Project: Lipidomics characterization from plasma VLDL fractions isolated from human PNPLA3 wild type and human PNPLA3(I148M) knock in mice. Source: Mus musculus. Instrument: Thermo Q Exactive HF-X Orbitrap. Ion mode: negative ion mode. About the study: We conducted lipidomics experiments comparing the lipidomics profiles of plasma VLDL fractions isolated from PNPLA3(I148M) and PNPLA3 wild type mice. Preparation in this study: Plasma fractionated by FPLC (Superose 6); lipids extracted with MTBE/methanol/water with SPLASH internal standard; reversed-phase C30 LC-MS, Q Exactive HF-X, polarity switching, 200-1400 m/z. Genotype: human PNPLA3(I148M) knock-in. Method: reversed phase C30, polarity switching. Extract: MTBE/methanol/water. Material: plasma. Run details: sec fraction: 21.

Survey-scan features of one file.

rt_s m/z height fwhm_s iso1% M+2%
403 250.9804 8.8e4 34 - -
403 243.0604 6.8e4 24 - -
403 249.2144 6.5e4 4 - -
403 553.8799 6.0e4 12 - -
404 652.8292 1.8e5 74 - -
404 587.9069 9.0e4 11 - -
404 229.0508 8.5e4 13 - -
404 227.0280 5.6e4 10 - -
405 224.8921 1.4e5 78 - -
405 492.8561 1.1e5 86 - -
405 248.7298 9.0e4 8 - -
405 571.8933 7.0e4 11 - -
405 301.5260 6.4e4 27 - -
405 249.0234 1.4e5 95 - -
405 586.8380 1.3e5 42 - -
405 500.9065 1.3e5 19 - -
405 325.1845 1.1e5 48 - -
405 548.8827 8.3e4 19 - -
405 230.0414 6.4e4 21 - -
406 550.9453 1.4e5 82 - -
406 472.9360 1.1e5 105 - -
406 219.0984 7.7e4 24 - -
406 239.0671 6.4e4 6 - -
407 208.0725 8.8e4 159 - -
409 536.9295 1.9e5 72 - -
409 550.8803 1.8e5 96 - -
409 573.8914 8.4e4 11 - -
409 666.8452 7.0e4 10 - -
409 299.0981 6.8e4 17 - -
409 530.9355 5.9e4 6 - -
410 484.9550 1.5e5 77 - -
410 466.9451 1.0e5 28 - -
411 538.8610 2.1e5 82 - -
411 506.8722 1.0e5 51 - -
411 744.5994 5.3e4 13 - -
412 242.1765 7.7e4 29 - -
412 482.9578 1.4e5 83 - -
412 542.8531 9.8e4 69 - -
412 249.9637 9.3e4 6 - -
413 480.9608 1.0e5 71 - -
414 536.8642 1.7e5 73 - -
414 494.8528 8.4e4 52 - -
414 294.9540 7.0e4 10 - -
414 609.8503 6.9e4 10 - -
416 688.7874 1.0e5 20 - -
416 584.8409 8.2e4 51 - -
417 249.1160 1.0e5 79 - -
417 244.1139 7.1e4 15 - -
418 248.9370 1.4e5 10 - -
418 514.9217 1.1e5 19 - -
418 227.0279 7.0e4 9 - -
418 372.1139 6.7e4 17 - -
418 590.8314 5.5e4 11 - -
419 248.8276 1.1e5 22 - -
419 249.2143 1.0e5 18 - -
419 250.1601 9.2e4 39 - -
419 838.9499 7.3e4 9 - -
420 582.8832 7.2e4 34 - -
420 505.9040 6.7e4 13 - -
420 569.8683 5.6e4 7 - -
420 607.8521 5.4e4 10 - -
420 249.9639 1.1e5 10 - -
421 396.8913 7.3e4 10 - -
422 571.8931 7.2e4 11 - -
422 346.9973 7.0e4 11 - -
422 655.8293 6.1e4 11 - -
423 331.9731 1.1e5 44 - -
423 621.8679 9.0e4 100 - -
425 540.9239 1.1e5 63 - -
425 249.1196 8.1e4 12 - -
426 572.8219 6.5e4 28 - -
426 508.8686 5.8e4 13 - -
427 573.8909 8.7e4 10 - -
427 540.8579 1.7e5 71 - -
427 514.8939 9.0e4 130 - -
427 294.9540 7.5e4 10 - -
428 224.8945 1.3e5 11 - -
428 668.8423 1.1e5 73 - -
428 249.9638 1.1e5 5 - -
428 458.8947 1.0e5 75 - -
428 737.5827 7.5e4 12 - -
428 660.8168 5.5e4 8 - -
429 610.8428 1.4e5 70 - -
429 600.9194 8.7e4 43 - -
429 460.8919 6.7e4 51 - -
430 285.9092 6.5e4 5 - -
431 538.9266 1.7e5 95 - -
431 212.9648 6.7e4 33 - -
432 233.9310 1.9e5 5 - -
432 236.9297 1.6e5 13 - -
432 250.9805 1.3e5 14 - -
432 540.8342 7.1e4 15 - -
432 376.0678 7.0e4 14 - -
432 245.9888 7.0e4 7 - -
432 467.9484 6.5e4 16 - -
432 844.9487 5.4e4 5 - -
432 231.0485 5.3e4 15 - -
433 235.9194 6.0e4 6 - -
434 598.9224 8.6e4 66 - -
434 201.0988 7.4e4 44 - -
435 624.8592 1.7e5 71 - -
435 642.8073 1.4e5 89 - -
435 534.9313 1.2e5 30 - -
435 575.8891 5.2e4 7 - -
436 616.8701 1.4e5 50 - -
436 762.6023 1.3e5 15 52 -
436 626.8563 7.2e4 6 - -
436 568.8928 1.8e5 42 - -
436 249.9638 8.2e4 5 - -
436 607.8518 5.8e4 7 - -
436 399.9599 5.0e4 7 - -
437 554.8740 2.0e5 81 - -
437 574.8183 5.2e4 5 - -
439 353.9548 8.3e4 35 - -
440 486.9520 1.1e5 29 - -
440 256.9554 7.9e4 11 - -
441 640.8104 1.8e5 41 - -
441 311.1691 9.6e4 109 - -
441 248.9321 8.0e4 13 - -
442 743.5959 1.3e5 39 - -
442 623.8649 9.2e4 4 - -
442 299.0980 8.5e4 20 - -
442 346.9972 8.4e4 21 - -
443 815.6046 7.8e4 8 - -
443 548.9484 7.6e4 29 - -
443 362.9416 7.4e4 11 - -
444 249.9639 1.1e5 26 - -
444 600.9192 1.0e5 23 - -
444 587.9066 8.7e4 33 - -
444 572.8216 7.3e4 18 - -
444 626.8561 7.3e4 19 - -
444 369.1029 5.8e4 8 - -
445 632.8833 1.1e5 18 - -
445 690.7839 9.5e4 97 - -
445 737.5816 7.3e4 7 - -
445 506.8725 6.7e4 32 - -
445 702.8042 6.5e4 11 - -
445 317.0967 6.0e4 7 - -
445 534.8672 5.9e4 25 - -
445 249.0097 1.6e5 15 - -
445 634.8809 1.2e5 19 - -
445 235.9192 7.1e4 11 - -
446 793.6299 1.3e5 11 47 -
446 294.9538 9.6e4 9 - -
446 571.8931 6.0e4 16 - -
446 544.8475 4.9e4 5 - -
448 576.8824 1.1e5 84 - -
448 224.8939 1.0e5 7 - -
448 236.1057 5.3e4 12 - -
448 519.9191 4.8e4 15 - -
449 248.8306 1.1e5 31 - -
449 670.8381 9.2e4 36 - -
449 644.8049 8.4e4 76 - -
449 666.8452 7.3e4 42 - -
449 267.0677 7.2e4 7 - -
449 393.9433 6.1e4 8 - -
450 688.7872 1.2e5 38 - -
450 692.7816 5.9e4 15 - -
451 556.8710 9.9e4 70 - -
451 548.8830 6.9e4 21 - -
452 231.0478 7.5e4 10 - -
452 605.8560 6.8e4 11 - -
452 638.8132 1.4e5 26 - -
452 522.9103 8.7e4 29 - -
452 504.8770 6.9e4 27 - -
452 384.9486 5.5e4 10 - -
452 508.8692 4.8e4 16 - -
453 470.9130 1.0e5 33 - -
453 554.9390 8.2e4 58 - -
453 650.8316 6.4e4 5 - -
455 248.7302 1.2e5 11 - -
455 744.5997 9.5e4 11 - -
455 369.8786 8.5e4 11 - -
455 838.9480 6.8e4 14 - -
455 571.8936 5.7e4 12 - -
455 763.6046 5.6e4 6 - -
456 346.9974 8.6e4 11 - -
456 330.1121 7.8e4 10 - -
456 362.9418 6.3e4 12 - -
456 619.8707 5.6e4 9 - -
457 249.2138 8.2e4 10 - -
458 735.5828 1.9e5 10 - -
459 794.6340 5.6e4 19 - -
459 607.8524 5.1e4 9 - -
460 243.0604 8.3e4 31 - -
460 424.8892 1.3e5 11 - -
460 301.5258 6.5e4 42 - -
460 236.1057 6.4e4 7 - -
460 376.0679 5.9e4 13 - -
460 644.8049 5.7e4 10 - -
461 249.1169 1.0e5 33 - -
461 471.9432 5.1e4 12 - -
462 285.9093 6.1e4 4 - -
463 650.8327 7.3e4 6 - -
464 372.1139 1.0e5 44 - -
464 458.8947 7.5e4 7 - -
464 384.9485 7.3e4 6 - -
464 727.6498 6.5e4 13 - -
464 369.8784 5.9e4 8 - -
464 490.8585 5.4e4 9 - -
465 623.8655 6.4e4 7 - -
466 249.9634 7.4e4 9 - -
467 244.1139 7.1e4 41 - -
468 250.1603 1.0e5 53 - -
468 343.1239 7.2e4 14 - -
468 670.8387 5.2e4 8 - -
469 492.8563 7.2e4 7 - -
469 227.0280 6.7e4 37 - -
469 600.9196 6.6e4 11 - -
470 248.8308 1.1e5 9 - -
470 362.8758 7.1e4 8 - -
470 294.9539 6.8e4 9 - -
470 588.8356 5.7e4 4 - -
471 249.0097 1.5e5 14 - -
471 522.9102 5.5e4 25 - -
471 334.0269 5.2e4 6 - -
472 248.7302 9.7e4 8 - -
472 456.8981 9.0e4 12 - -
472 299.0979 8.4e4 16 - -
472 245.9890 8.0e4 11 - -
472 666.8445 6.7e4 11 - -
472 590.8332 6.6e4 12 - -
472 253.1449 5.7e4 6 - -
472 229.0082 5.1e4 9 - -
473 262.9896 8.4e4 64 - -
473 838.9497 7.5e4 14 - -
474 399.9601 6.1e4 9 - -
475 619.8706 6.0e4 8 - -
475 472.9113 5.5e4 11 - -
475 346.9969 7.0e4 4 - -
475 384.9487 6.1e4 10 - -
475 727.6495 5.8e4 15 - -
475 748.6208 4.7e4 9 - -
477 249.0233 1.5e5 79 - -
477 584.8407 8.9e4 8 - -
477 357.0644 7.4e4 12 - -
477 239.0670 6.1e4 7 - -
478 343.1239 7.5e4 4 - -
478 267.0679 7.4e4 41 - -
479 224.8885 1.3e5 20 - -
480 235.9192 7.1e4 21 - -
480 334.0262 4.5e4 8 - -
481 231.0483 6.2e4 5 - -
481 415.9244 5.8e4 9 - -
481 396.8917 5.7e4 6 - -
481 506.8726 4.8e4 10 - -
482 242.1765 8.9e4 129 - -
482 247.7948 8.7e4 96 - -
482 490.8579 5.9e4 7 - -
482 844.9493 4.5e4 4 - -
483 280.0898 6.5e4 7 - -
483 424.8885 1.1e5 8 - -
483 285.9095 6.5e4 7 - -
483 362.8760 4.6e4 4 - -
484 540.9237 6.4e4 31 - -
484 542.8539 4.8e4 7 - -
485 384.9485 8.5e4 6 - -
485 362.9415 7.4e4 19 - -
486 224.8913 1.3e5 8 - -
486 466.9449 8.3e4 23 - -
487 249.1202 9.0e4 5 - -
487 249.9639 8.7e4 11 - -
487 353.9549 6.8e4 17 - -
487 343.1242 5.6e4 5 - -
488 372.1274 6.7e4 18 - -
489 838.9481 7.7e4 12 - -
490 249.1159 9.3e4 18 - -
490 245.9890 6.2e4 18 - -
490 253.1449 5.7e4 19 - -
491 773.6428 6.1e4 13 - -
492 248.7297 1.0e5 12 - -
492 376.0680 6.2e4 14 - -
492 229.0080 5.6e4 10 - -
493 249.2141 6.4e4 4 - -
493 668.8416 5.9e4 16 - -
493 480.9607 5.8e4 15 - -
494 362.8762 5.9e4 36 - -
495 219.0984 8.6e4 35 - -
496 393.9437 6.8e4 15 - -
496 494.8528 5.8e4 14 - -
497 249.9638 7.9e4 7 - -
497 458.8945 6.7e4 19 - -
498 249.0141 9.2e4 6 - -
498 384.9483 7.3e4 9 - -
498 688.9576 6.7e4 14 - -
498 621.8679 6.6e4 15 - -
499 534.9317 9.1e4 17 - -
499 838.9495 7.2e4 10 - -
499 209.1540 6.2e4 4 - -
499 301.5251 5.9e4 10 - -
500 256.9554 7.6e4 12 - -
501 590.8980 8.2e4 35 - -
501 372.1139 8.0e4 37 - -
501 343.1242 6.6e4 19 - -
501 472.9123 4.9e4 6 - -
502 346.9974 7.2e4 32 - -
504 212.9790 1.1e5 32 - -
504 243.0604 9.5e4 39 - -
504 367.1353 7.5e4 11 - -
504 357.0639 5.8e4 9 - -
505 582.8823 6.2e4 30 - -
505 357.1162 5.8e4 10 - -
506 249.9637 1.1e5 11 - -
506 249.1191 9.5e4 7 - -
506 210.8839 8.0e4 11 - -
506 576.8828 6.9e4 11 - -
506 424.8886 6.8e4 9 - -
507 376.0678 6.6e4 15 - -
507 230.0415 6.2e4 23 - -
507 227.0280 5.3e4 15 - -
507 253.1444 4.9e4 9 - -
507 770.9633 4.7e4 9 - -
509 250.9805 9.0e4 23 - -
509 506.8723 6.9e4 8 - -
511 248.7304 1.4e5 13 - -
511 249.9639 9.5e4 7 - -
512 325.1844 7.2e4 30 - -
512 736.5857 6.1e4 29 - -
513 262.9896 7.8e4 15 - -
513 838.9490 5.4e4 7 - -
513 472.9127 4.7e4 6 - -
514 586.8381 7.2e4 15 - -
514 367.1352 6.9e4 11 - -
515 299.0980 7.1e4 44 - -
516 249.2195 6.4e4 5 - -
517 267.0680 8.5e4 10 - -
517 514.9213 7.7e4 12 - -
519 249.9639 8.2e4 4 - -
519 294.9539 7.7e4 33 - -
519 239.9028 5.8e4 5 - -
519 588.8361 5.4e4 7 - -
521 210.8836 1.1e5 8 - -
521 458.8951 8.6e4 15 - -
521 212.8817 8.6e4 8 - -
521 556.8711 4.9e4 16 - -
521 638.8125 6.8e4 35 - -
522 237.0757 6.6e4 23 - -
522 658.8204 5.9e4 13 - -
524 456.8981 6.7e4 5 - -
524 384.9484 6.2e4 35 - -
524 287.0696 6.1e4 8 - -
525 550.9452 8.5e4 32 - -
525 586.8380 5.7e4 6 - -
526 230.0414 6.5e4 14 - -
527 248.9282 1.0e5 9 - -
527 249.1183 9.2e4 18 - -
528 325.1844 7.5e4 21 - -
528 642.8071 7.4e4 13 - -
529 248.8263 9.8e4 7 - -
529 369.8786 7.2e4 5 - -
529 231.0482 5.7e4 11 - -
530 210.8838 1.2e5 6 - -
530 250.9804 8.9e4 31 - -
531 736.5208 1.9e5 7 56 -
531 280.0898 7.1e4 8 - -
532 224.8880 1.2e5 13 - -
532 602.8532 6.8e4 11 - -
532 304.9145 6.2e4 9 - -
532 372.1272 6.1e4 12 - -
533 267.0681 5.7e4 12 - -
534 458.8946 6.4e4 6 - -
535 248.8309 1.0e5 26 - -
535 735.5815 6.1e4 9 - -
535 301.5240 5.9e4 11 - -
536 250.1603 9.8e4 54 - -
536 482.9576 8.8e4 71 - -
537 582.8821 7.0e4 28 - -
540 247.7947 9.2e4 66 - -
541 552.9425 9.0e4 31 - -
541 212.9647 7.0e4 6 - -
541 466.9450 6.9e4 17 - -
542 376.0676 4.8e4 4 - -
543 230.0414 6.3e4 12 - -
544 249.1176 8.9e4 12 - -
544 353.9546 6.0e4 13 - -
545 310.9312 1.9e5 35 - -
545 294.9538 9.0e4 8 - -
545 280.0901 6.8e4 5 - -
545 467.9484 5.3e4 10 - -
545 508.8924 5.2e4 5 - -
545 415.9252 4.9e4 4 - -
548 224.8879 1.2e5 10 - -
548 267.0680 7.7e4 20 - -
548 372.1139 7.6e4 19 - -
548 219.0984 6.2e4 7 - -
549 602.8528 7.5e4 12 - -
550 304.9145 5.7e4 8 - -
551 250.9805 9.3e4 12 - -
551 372.1277 6.5e4 8 - -
552 735.5827 7.6e4 5 - -
552 299.0981 6.9e4 17 - -
552 236.9299 8.5e4 33 - -
552 343.1241 6.2e4 10 - -
553 814.6025 8.8e4 6 - -
553 362.9415 6.8e4 8 - -
554 248.7300 1.2e5 41 - -
554 325.1845 7.9e4 19 - -
554 393.9437 7.1e4 4 - -
555 249.1202 8.6e4 6 - -
555 590.8973 5.9e4 5 - -
